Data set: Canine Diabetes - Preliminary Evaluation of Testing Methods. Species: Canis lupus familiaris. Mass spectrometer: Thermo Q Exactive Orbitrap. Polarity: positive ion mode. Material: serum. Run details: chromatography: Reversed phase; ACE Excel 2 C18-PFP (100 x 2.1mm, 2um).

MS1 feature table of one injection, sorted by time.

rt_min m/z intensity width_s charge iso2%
13.29 410.761 3.7e5 23 - -
13.29 352.306 2.6e5 3 - -
13.29 110.989 2.0e5 5 - -
13.30 302.304 6.5e5 3 1 -
13.30 89.008 5.7e5 2 - -
13.30 92.503 2.1e5 3 - -
13.32 301.641 1.9e5 3 2 -
13.33 304.654 1.0e6 3 2 -
13.33 89.008 5.1e5 2 - -
13.33 313.640 1.1e6 3 2 -
13.33 592.336 7.5e5 3 1 9
13.33 312.640 5.2e5 3 2 -
13.33 314.638 4.7e5 3 2 -
13.33 312.142 1.9e5 3 - -
13.33 313.235 1.8e5 6 - -
13.34 89.507 1.4e6 1 - -
13.34 308.279 2.6e5 4 - -
13.35 291.252 1.8e5 4 1 -
13.35 267.171 2.5e5 2 1 -
13.36 518.321 9.9e5 3 - -
13.36 317.659 3.9e5 4 - -
13.36 184.073 2.1e5 4 - -
13.36 295.648 2.2e5 3 - -
13.36 267.645 1.9e5 3 2 -
13.36 297.146 1.1e6 3 2 -
13.36 288.159 8.2e5 3 2 -
13.36 370.294 6.6e5 3 1 -
13.36 296.146 5.1e5 3 2 -
13.36 298.143 4.5e5 3 2 -
13.37 89.507 1.4e6 1 - -
13.37 519.324 2.9e5 3 - -
13.37 125.529 2.0e5 99 - -
13.37 318.657 1.9e5 3 1 -
13.37 258.278 1.9e5 3 - -
13.37 91.008 2.1e5 1 - -
13.37 504.308 1.8e5 2 1 -
13.39 167.070 1.1e6 3 1 -
13.39 110.990 2.1e5 7 - -
13.39 130.522 7.7e5 25 - -
13.39 89.008 5.6e5 2 - -
13.39 91.008 2.5e5 1 - -
13.39 92.503 2.2e5 5 - -
13.39 111.051 2.2e5 22 - -
13.39 418.747 2.0e5 23 2 -
13.39 113.518 3.7e5 24 - -
13.40 124.087 1.1e6 123 - -
13.40 167.998 1.9e5 81 - -
13.40 804.550 4.0e5 22 - -
13.40 830.566 2.0e5 22 - -
13.40 295.226 1.7e5 2 1 -
13.41 92.503 1.9e5 1 - -
13.42 89.507 1.3e6 2 - -
13.42 89.008 5.1e5 2 - -
13.42 82.022 1.7e5 5 - -
13.43 195.993 6.1e5 133 - -
13.43 92.503 2.1e5 4 - -
13.43 396.331 1.9e5 3 1 -
13.43 296.635 2.3e5 2 - -
13.44 89.507 1.3e6 1 - -
13.45 568.336 8.2e5 3 1 -
13.45 300.641 5.0e5 3 2 -
13.45 302.638 4.5e5 3 2 -
13.45 480.308 2.4e5 3 1 -
13.45 805.553 2.0e5 21 - -
13.46 300.142 2.1e5 3 - -
13.46 301.640 1.3e6 3 2 -
13.46 292.654 8.7e5 3 2 -
13.46 89.008 5.1e5 2 - -
13.47 89.507 1.3e6 1 - -
13.47 110.989 1.9e5 6 - -
13.48 98.014 1.1e6 89 - -
13.49 89.507 1.3e6 3 - -
13.49 214.252 8.1e5 3 1 -
13.49 357.260 4.5e5 2 1 -
13.49 352.305 9.6e5 2 1 4
13.49 335.278 4.0e5 2 1 -
13.53 167.034 2.9e5 2 - -
13.53 149.023 3.5e5 2 1 -
13.53 298.143 9.0e5 4 - -
13.53 267.646 8.4e5 5 1 -
13.53 295.647 6.6e5 4 - -
13.53 279.158 6.3e5 2 1 -
13.53 515.814 3.4e5 3 - -
13.54 524.299 1.3e6 3 - -
13.54 318.657 1.0e6 4 - -
13.54 307.149 5.6e5 3 2 -
13.54 525.799 3.0e5 3 1 -
13.54 522.798 2.3e5 3 - -
13.54 297.647 7.1e5 5 - -
13.54 120.025 6.8e5 5 - -
13.54 316.659 3.8e5 4 2 -
13.54 313.234 3.4e5 3 1 -
13.54 121.023 2.9e5 4 - -
13.54 84.057 2.2e5 3 - -
13.54 268.147 2.1e5 5 - -
13.55 318.161 8.8e5 4 - -
13.55 524.800 7.6e5 3 2 -
13.55 308.279 7.1e5 3 1 -
13.55 104.107 6.9e5 6 - -
13.55 515.311 6.1e5 3 - -
